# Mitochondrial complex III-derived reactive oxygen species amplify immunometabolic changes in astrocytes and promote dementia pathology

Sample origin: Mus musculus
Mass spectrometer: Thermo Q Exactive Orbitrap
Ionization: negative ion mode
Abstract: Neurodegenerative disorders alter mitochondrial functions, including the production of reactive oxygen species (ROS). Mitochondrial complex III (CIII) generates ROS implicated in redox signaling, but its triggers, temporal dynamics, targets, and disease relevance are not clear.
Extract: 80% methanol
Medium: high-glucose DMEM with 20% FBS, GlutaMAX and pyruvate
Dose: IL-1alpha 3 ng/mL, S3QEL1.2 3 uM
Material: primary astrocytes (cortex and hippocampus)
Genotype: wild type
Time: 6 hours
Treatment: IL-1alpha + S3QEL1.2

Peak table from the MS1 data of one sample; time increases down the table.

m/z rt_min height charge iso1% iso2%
172.098 11.93 4.5e4 - - -
122.033 11.93 4.5e4 - - -
139.051 11.93 4.4e4 - - -
154.026 11.93 4.0e4 - - -
152.046 11.93 3.3e4 - - -
278.981 11.95 4.3e5 1 10 -
281.031 11.95 4.3e5 1 32 100
312.025 11.95 4.3e5 - - -
334.007 11.95 3.1e5 1 12 -
175.025 11.95 2.7e5 - - -
303.013 11.95 2.4e5 1 33 -
253.009 11.95 2.3e5 - - -
215.044 11.95 1.6e5 - - -
260.980 11.95 1.3e5 - - -
228.965 11.95 1.2e5 - - -
347.061 11.95 1.1e5 - - -
199.967 11.95 9.8e4 - - -
290.965 11.95 9.6e4 - - -
202.026 11.95 8.8e4 - - -
143.108 11.95 8.8e4 - - -
375.081 11.95 7.9e4 - - -
274.141 11.95 7.6e4 - - -
145.014 11.95 7.5e4 - - -
431.984 11.95 7.1e4 - - -
465.111 11.95 6.8e4 - - -
118.969 11.95 6.3e4 - - -
445.083 11.95 6.0e4 - - -
400.989 11.95 5.4e4 - - -
230.962 11.95 4.7e4 - - -
361.007 11.97 3.6e5 - - -
277.033 11.97 3.5e5 1 10 -
478.090 11.97 3.3e5 1 20 -
156.912 11.97 2.0e5 - - -
176.056 11.97 1.9e5 - - -
162.023 11.97 1.8e5 - - -
71.014 11.97 1.4e5 - - -
260.088 11.97 1.2e5 - - -
318.059 11.97 1.2e5 - - -
259.971 11.97 1.2e5 - - -
365.001 11.97 1.0e5 - - -
158.910 11.97 1.0e5 - - -
447.138 11.97 9.7e4 - - -
276.039 11.97 9.2e4 - - -
248.023 11.97 7.7e4 - - -
249.983 11.97 6.5e4 - - -
419.053 11.97 6.5e4 - - -
150.056 11.97 5.9e4 - - -
555.153 11.97 5.5e4 - - -
547.168 11.97 4.9e4 - - -
506.021 11.97 4.5e4 - - -
178.978 11.97 3.8e4 - - -
196.903 11.97 3.6e4 - - -
554.157 11.97 3.6e4 - - -
253.093 11.97 3.0e4 - - -
270.932 11.99 3.0e5 - - -
265.083 11.99 2.5e5 - - -
268.983 11.99 2.3e5 - - -
359.055 11.99 2.2e5 - - -
240.063 11.99 1.7e5 - - -
230.973 11.99 1.1e5 - - -
438.101 11.99 9.0e4 - - -
342.040 11.99 7.4e4 - - -
375.015 11.99 7.0e4 - - -
282.999 11.99 6.0e4 - - -
157.014 11.99 5.2e4 - - -
137.003 11.99 4.0e4 - - -
326.961 12.01 4.1e5 1 11 -
412.075 12.01 2.5e5 - - -
266.088 12.01 2.0e5 - - -
171.041 12.01 2.0e5 - - -
217.989 12.01 1.4e5 - - -
405.091 12.01 1.4e5 - - -
402.986 12.01 9.5e4 - - -
404.024 12.01 8.7e4 - - -
360.011 12.01 7.6e4 - - -
344.971 12.01 6.5e4 - - -
361.065 12.01 6.3e4 - - -
228.028 12.01 5.6e4 - - -
358.059 12.01 5.3e4 - - -
437.032 12.01 4.7e4 - - -
261.038 12.03 2.2e5 - - -
193.035 12.03 2.0e5 - - -
373.029 12.03 1.9e5 - - -
219.978 12.03 1.5e5 - - -
393.074 12.03 1.1e5 - - -
126.056 12.03 6.3e4 - - -
245.033 12.03 5.0e4 - - -
246.017 12.03 4.8e4 - - -
103.004 12.03 4.4e4 - - -
362.079 12.03 4.2e4 - - -
182.013 12.03 3.7e4 - - -
382.042 12.05 3.7e5 - - -
468.129 12.05 3.4e5 1 20 -
346.054 12.05 3.1e5 - - -
351.047 12.05 2.4e5 - - -
267.989 12.05 1.2e5 - - -
175.038 12.05 1.1e5 - - -
250.973 12.05 9.6e4 - - -
313.044 12.05 8.7e4 - - -
189.052 12.05 8.2e4 - - -
252.988 12.05 7.8e4 - - -
584.066 12.05 7.5e4 - - -
285.019 12.05 7.1e4 - - -
328.950 12.05 6.7e4 - - -
253.050 12.07 2.8e5 - - -
288.006 12.07 2.2e5 - - -
156.030 12.07 1.9e5 - - -
158.952 12.07 1.3e5 - - -
517.112 12.07 1.1e5 - - -
593.078 12.07 7.1e4 - - -
292.019 12.07 6.9e4 - - -
311.977 12.07 5.6e4 - - -
236.929 12.07 4.5e4 - - -
319.037 12.07 4.4e4 - - -
795.099 12.07 4.3e4 - - -
144.012 12.07 4.2e4 - - -
114.028 12.07 4.1e4 - - -
443.046 12.09 3.9e5 - - -
120.981 12.09 3.6e5 - - -
291.083 12.09 2.8e5 - - -
654.083 12.09 1.8e5 - - -
289.995 12.09 1.8e5 - - -
637.058 12.09 1.6e5 1 21 -
174.035 12.09 1.6e5 - - -
211.026 12.09 1.5e5 - - -
843.135 12.09 1.5e5 - - -
562.083 12.09 1.3e5 - - -
519.041 12.09 1.1e5 - - -
80.975 12.09 1.0e5 - - -
370.054 12.09 7.9e4 - - -
676.063 12.09 5.5e4 - - -
501.030 12.09 5.3e4 - - -
508.012 12.09 5.2e4 - - -
541.024 12.09 4.9e4 - - -
201.017 12.09 4.7e4 - - -
391.021 12.09 4.6e4 - - -
499.041 12.09 4.0e4 - - -
465.028 12.09 3.7e4 - - -
848.091 12.09 3.2e4 - - -
865.117 12.11 1.0e5 - - -
503.999 12.11 7.3e4 - - -
309.954 12.11 5.4e4 - - -
432.095 12.11 4.8e4 - - -
387.071 12.11 4.6e4 - - -
177.040 12.13 3.5e5 - - -
127.004 12.13 6.7e4 - - -
269.941 12.13 6.6e4 - - -
314.013 12.13 6.1e4 - - -
87.045 12.13 5.1e4 - - -
233.155 12.13 4.4e4 - - -
247.984 12.13 3.7e4 - - -
100.946 12.13 3.6e4 - - -
165.067 12.13 3.2e4 - - -
234.062 12.13 3.0e4 - - -
243.027 12.15 1.3e5 - - -
323.028 12.15 1.2e5 - - -
659.039 12.15 5.5e4 - - -
351.969 12.15 4.6e4 - - -
154.026 12.15 3.8e4 - - -
444.050 12.15 3.3e4 - - -
172.098 12.15 3.1e4 - - -
99.006 12.17 1.8e5 - - -
184.001 12.17 1.4e5 - - -
203.023 12.17 1.1e5 - - -
112.052 12.17 6.6e4 - - -
322.044 12.17 5.8e4 - - -
824.176 12.17 5.7e4 - - -
448.004 12.17 4.9e4 - - -
102.028 12.17 3.8e4 - - -
135.895 12.17 3.1e4 - - -
846.155 12.17 2.9e4 - - -
246.968 12.19 2.7e5 - - -
839.092 12.19 2.0e5 1 25 -
817.110 12.19 1.6e5 1 26 -
324.945 12.19 1.3e5 - - -
341.004 12.19 1.2e5 - - -
228.957 12.19 8.1e4 - - -
344.039 12.19 7.7e4 - - -
380.026 12.19 6.3e4 - - -
201.052 12.19 5.5e4 - - -
861.073 12.19 5.4e4 - - -
261.109 12.19 3.5e4 - - -
635.122 12.19 3.4e4 - - -
497.102 12.21 3.0e5 1 18 -
338.989 12.21 2.9e5 - - -
417.037 12.21 2.0e5 - - -
329.987 12.21 1.5e5 - - -
684.051 12.21 1.4e5 1 30 -
151.521 12.21 1.2e5 - - -
362.032 12.21 9.7e4 - - -
710.048 12.21 6.1e4 - - -
335.157 12.21 5.3e4 - - -
387.117 12.21 5.1e4 - - -
370.081 12.21 4.0e4 - - -
195.041 12.21 3.8e4 - - -
360.016 12.23 3.9e5 - - -
726.033 12.23 2.2e5 - - -
257.034 12.23 1.7e5 - - -
274.872 12.23 1.2e5 - - -
268.916 12.23 9.9e4 - - -
265.974 12.23 9.0e4 - - -
183.041 12.23 8.8e4 - - -
349.026 12.23 7.2e4 - - -
252.924 12.23 5.1e4 - - -
307.151 12.23 5.0e4 - - -
135.031 12.23 4.8e4 - - -
149.994 12.23 2.9e4 - - -
388.065 12.25 2.7e5 - - -
268.983 12.25 2.6e5 - - -
345.016 12.25 2.3e5 - - -
347.040 12.25 8.1e4 - - -
184.061 12.25 5.8e4 - - -
157.062 12.25 3.6e4 - - -
193.953 12.27 2.9e5 - - -
135.945 12.27 2.8e5 - - -
197.894 12.27 2.1e5 - - -
358.000 12.27 2.0e5 - - -
202.072 12.27 1.8e5 - - -
503.959 12.27 1.5e5 - - -
194.901 12.27 1.1e5 - - -
262.093 12.27 1.1e5 - - -
137.940 12.27 9.3e4 - - -
186.041 12.27 9.0e4 - - -
121.031 12.27 5.6e4 - - -
237.989 12.29 3.6e5 - - -
523.998 12.29 1.5e5 - - -
241.059 12.31 3.2e5 - - -
123.020 12.31 1.6e5 - - -
428.855 12.31 7.7e4 - - -
415.845 12.33 4.0e5 - - -
140.977 12.33 3.5e5 - - -
214.996 12.33 3.3e5 - - -
184.986 12.33 3.2e5 - - -
99.009 12.33 2.9e5 - - -
490.880 12.33 2.1e5 - - -
79.966 12.35 2.6e5 - - -
264.952 12.35 2.4e5 - - -
80.963 12.35 2.4e5 - - -
238.981 12.35 1.8e5 - - -
436.827 12.35 7.5e4 - - -
83.014 12.35 6.4e4 - - -
392.904 12.37 4.2e5 - - -
73.233 12.37 3.5e5 - - -
445.053 12.37 3.3e5 - - -
880.782 12.37 2.7e5 - - -
791.318 12.37 1.2e5 - - -
73.215 12.37 1.0e5 - - -
166.015 12.37 9.8e4 - - -
412.869 12.39 3.9e5 - - -
397.889 12.39 2.4e5 - - -
537.742 12.39 8.4e4 - - -
91.804 12.39 5.9e4 - - -
176.999 12.41 3.2e5 - - -
78.956 12.41 3.2e5 - - -
236.902 12.41 2.5e5 - - -
99.020 12.41 2.0e5 - - -
404.053 12.41 2.0e5 - - -
192.014 12.41 1.8e5 - - -
293.057 12.41 1.6e5 - - -
226.012 12.41 1.0e5 - - -
77.884 12.41 7.7e4 - - -
79.965 12.41 7.2e4 - - -
75.009 12.43 3.9e5 - - -
176.948 12.43 3.0e5 - - -
194.970 12.43 2.8e5 - - -
146.028 12.43 2.5e5 - - -
79.966 12.43 2.4e5 - - -
276.937 12.43 1.7e5 - - -
608.836 12.43 9.6e4 - - -
111.020 12.45 2.9e5 - - -
176.875 12.45 2.2e5 - - -
732.722 12.47 3.0e5 - - -
125.024 12.47 2.7e5 - - -
634.744 12.47 2.2e5 - - -
111.009 12.47 2.1e5 - - -
416.850 12.47 1.9e5 - - -
125.044 12.47 1.7e5 - - -
514.824 12.49 2.4e5 - - -
194.979 12.49 2.0e5 - - -
166.994 12.49 2.0e5 - - -
194.906 12.49 1.9e5 - - -
330.879 12.49 1.2e5 - - -
292.892 12.49 9.3e4 - - -
198.917 12.51 2.9e5 - - -
176.996 12.51 2.4e5 - - -
175.947 12.51 1.7e5 - - -
273.002 12.51 1.3e5 - - -
138.020 12.53 3.2e5 - - -
193.035 12.53 1.2e5 - - -
135.045 12.55 3.5e5 - - -
432.856 12.55 1.3e5 - - -
159.066 12.55 1.1e5 - - -
176.916 12.55 1.1e5 - - -
181.072 12.57 1.5e5 - - -
192.024 12.57 9.7e4 - - -
123.020 12.60 1.2e5 - - -
112.004 12.60 1.2e5 - - -
154.014 12.60 1.1e5 - - -
495.866 12.60 8.2e4 - - -
139.004 12.62 1.9e5 - - -
316.868 12.62 1.5e5 - - -
126.031 12.62 1.2e5 - - -
127.003 12.62 9.9e4 - - -
95.025 12.62 9.1e4 - - -
618.785 12.62 8.3e4 - - -
454.976 12.62 7.4e4 - - -
185.082 12.62 7.1e4 - - -
222.070 12.62 5.1e4 - - -
137.036 12.64 1.6e5 - - -
102.020 12.64 1.6e5 - - -
436.828 12.64 1.5e5 - - -
100.004 12.64 1.3e5 - - -
153.030 12.64 1.3e5 - - -
203.056 12.64 1.1e5 - - -
158.082 12.64 1.0e5 - - -
162.020 12.64 9.4e4 - - -
122.033 12.64 3.6e4 - - -
194.872 12.66 1.5e5 - - -
112.015 12.66 1.5e5 - - -
180.059 12.66 7.4e4 - - -
171.103 12.66 7.3e4 - - -
176.872 12.66 6.6e4 - - -
292.897 12.66 5.4e4 - - -
162.041 12.66 3.7e4 - - -
96.977 12.68 1.6e5 - - -
300.909 12.68 8.9e4 - - -
167.046 12.68 5.2e4 - - -
96.945 12.70 1.8e5 - - -
416.841 12.70 1.2e5 - - -
157.123 12.70 1.1e5 - - -
127.051 12.70 7.5e4 - - -
165.056 12.70 5.9e4 - - -
308.058 12.70 4.9e4 - - -
180.066 12.70 3.0e4 - - -
387.092 12.72 2.8e5 - - -
178.884 12.72 2.0e5 - - -
140.035 12.72 1.8e5 - - -
114.056 12.72 8.2e4 - - -
335.879 12.72 6.8e4 - - -
271.105 12.72 6.2e4 - - -
478.921 12.72 6.1e4 - - -
151.040 12.72 5.6e4 - - -
486.798 12.72 5.5e4 - - -
233.155 12.72 5.0e4 - - -
474.812 12.72 4.6e4 - - -
169.062 12.72 4.6e4 - - -
496.863 12.74 2.6e5 - - -
560.139 12.74 1.5e5 1 23 -
652.755 12.74 1.3e5 - - -
279.566 12.74 1.1e5 - - -
154.051 12.74 6.6e4 - - -
124.052 12.74 5.7e4 - - -
131.091 12.74 5.2e4 - - -
512.862 12.74 4.9e4 - - -
394.846 12.74 4.5e4 - - -
485.069 12.74 4.4e4 - - -
198.893 12.76 9.6e4 - - -
117.056 12.76 7.3e4 - - -
94.990 12.76 7.2e4 - - -
171.066 12.76 5.9e4 - - -
100.040 12.76 5.7e4 - - -
163.015 12.76 4.1e4 - - -
130.015 12.76 4.0e4 - - -
140.072 12.76 3.8e4 - - -
92.025 12.76 3.4e4 - - -
73.029 12.78 1.9e5 - - -
95.976 12.78 1.6e5 - - -
194.901 12.78 1.1e5 - - -
172.025 12.78 9.5e4 - - -
136.040 12.78 9.1e4 - - -
86.025 12.78 8.9e4 - - -
141.030 12.78 8.6e4 - - -
155.046 12.78 8.2e4 - - -
304.991 12.78 6.1e4 - - -
414.886 12.78 5.8e4 - - -
179.046 12.78 5.4e4 - - -
518.845 12.78 4.1e4 - - -
197.895 12.80 2.7e5 1 16 -
135.945 12.80 2.6e5 - - -
242.991 12.80 1.7e5 - - -
207.015 12.80 1.4e5 - - -
164.072 12.80 1.3e5 - - -
137.940 12.80 1.1e5 - - -
157.087 12.80 8.0e4 - - -
194.969 12.80 5.6e4 - - -
154.928 12.80 5.2e4 - - -
108.045 12.80 5.0e4 - - -
166.018 12.80 5.0e4 - - -
227.202 12.80 3.6e4 - - -
336.876 12.80 2.9e4 - - -
241.059 12.82 3.0e5 - - -
261.002 12.82 1.9e5 - - -
210.008 12.82 1.7e5 - - -
158.046 12.82 8.0e4 - - -
98.949 12.82 7.1e4 - - -
170.997 12.82 6.0e4 - - -
136.991 12.82 5.8e4 - - -
202.026 12.82 4.7e4 - - -
216.013 12.82 3.7e4 - - -
199.007 12.82 3.5e4 - - -
